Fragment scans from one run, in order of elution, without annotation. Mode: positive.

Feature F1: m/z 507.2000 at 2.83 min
489.3208 100
462.2839 98
490.3903 35
461.4241 27
444.2532 21
472.5031 16
498.9041 13
434.3577 13
471.1700 11
451.0000 10
426.2949 10
433.3047 10
445.7226 8
215.0820 8
312.2167 7
463.4377 7
410.9344 7
133.0735 7
268.1446 7
375.9467 7
369.7490 7
372.3571 6

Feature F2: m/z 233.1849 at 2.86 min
233.1883 100
170.1171 24
215.1419 14
215.1040 13
122.0690 10
105.0305 9
106.8510 8

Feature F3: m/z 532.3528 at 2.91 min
375.1707 100
431.2332 81
487.2957 29
532.3531 5
319.1083 4

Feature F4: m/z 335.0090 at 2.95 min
317.1514 100
318.1447 28
198.1451 15
260.9061 15
307.1646 14
136.9530 13
335.0120 10
288.1898 9
299.2900 9
292.3049 8
269.2101 8
209.0500 7
158.0372 6
166.9716 6
303.1463 6
289.2106 4
291.0960 4
148.1289 4
236.0687 4
137.8943 3
199.1990 3
290.1819 3

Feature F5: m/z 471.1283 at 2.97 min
453.2949 100
452.3139 52
454.3015 46
461.9972 35
413.3943 31
415.1534 19
398.2222 18
439.3088 17
426.3196 17
391.2149 16
427.2013 13
460.0820 12
352.2003 11
408.2058 11
414.2077 11
272.1465 10
438.3663 10
268.1445 10
207.1082 10
200.0592 10
389.1562 10
323.2478 9

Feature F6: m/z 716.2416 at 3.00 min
268.0798 100
563.2561 54
707.8290 53
698.5577 52
699.5264 50
671.5398 26
672.2153 20
618.4519 20
517.4491 11
688.4363 10
566.3792 10
697.4532 10
505.4208 8
512.9586 8
448.5270 8
679.5536 8
597.6392 7
610.2274 7
617.5043 7
550.0268 7
658.5244 6
670.5414 6

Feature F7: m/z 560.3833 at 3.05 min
543.3092 100
542.3527 21
291.0680 14
292.0666 10
515.3387 8
551.7016 5
525.3212 5
541.5890 4
425.2099 4
497.4529 4
504.2740 3
514.4859 3
487.4249 3
293.0417 3
524.5739 3
479.3467 2
409.1572 2
470.4144 2
295.1276 2
406.2399 2
234.9822 2
502.3954 2

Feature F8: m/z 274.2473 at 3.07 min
256.0050 100
257.1956 47
141.9858 34
224.2203 29
196.0880 29
201.1982 26
242.1374 21
229.0828 21
199.1019 17
210.0824 15
87.8618 15
200.0885 14
186.1176 13
239.0273 13
238.1794 11
190.0843 9
156.0384 8
192.0215 7
226.1611 6
228.2472 5
132.0830 4

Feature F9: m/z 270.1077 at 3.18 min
136.0613 100
137.0647 33
270.1086 22
138.0679 13

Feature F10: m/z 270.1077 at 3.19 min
135.9863 100
137.0205 56
138.0032 31
253.1408 5
210.2438 2

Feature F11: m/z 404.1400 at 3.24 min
268.0310 100
386.1915 73
387.2859 63
341.1664 29
359.2395 24
369.2102 17
269.1906 16
344.2201 11
358.1519 9
325.1506 9
368.2151 9
346.2820 8
274.3037 8
372.2265 7
330.3176 7
169.1313 6
217.0178 5
215.1358 5
334.2385 4
295.0533 4
395.8887 4
327.1431 3

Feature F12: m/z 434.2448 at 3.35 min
434.2407 100
269.9392 49
268.9291 32
351.9606 7
416.2184 4
284.9588 3
417.2077 3
285.9156 3
415.3145 2
322.9906 2
294.2894 2
402.2975 2
350.9532 2
263.0914 2
302.0821 2
321.9343 1
186.9636 1

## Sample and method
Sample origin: Mus musculus
Mass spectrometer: LTQ Orbitrap Velos
Method: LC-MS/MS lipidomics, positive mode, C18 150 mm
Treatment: mock (PBS)
Time: 4 days
Extract: MPLEx chloroform/methanol, lipid phase
Material: brain cortex
Strain: C57BL/6J
Dataset: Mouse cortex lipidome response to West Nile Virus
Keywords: omics, lipidomics, WNV
Accession: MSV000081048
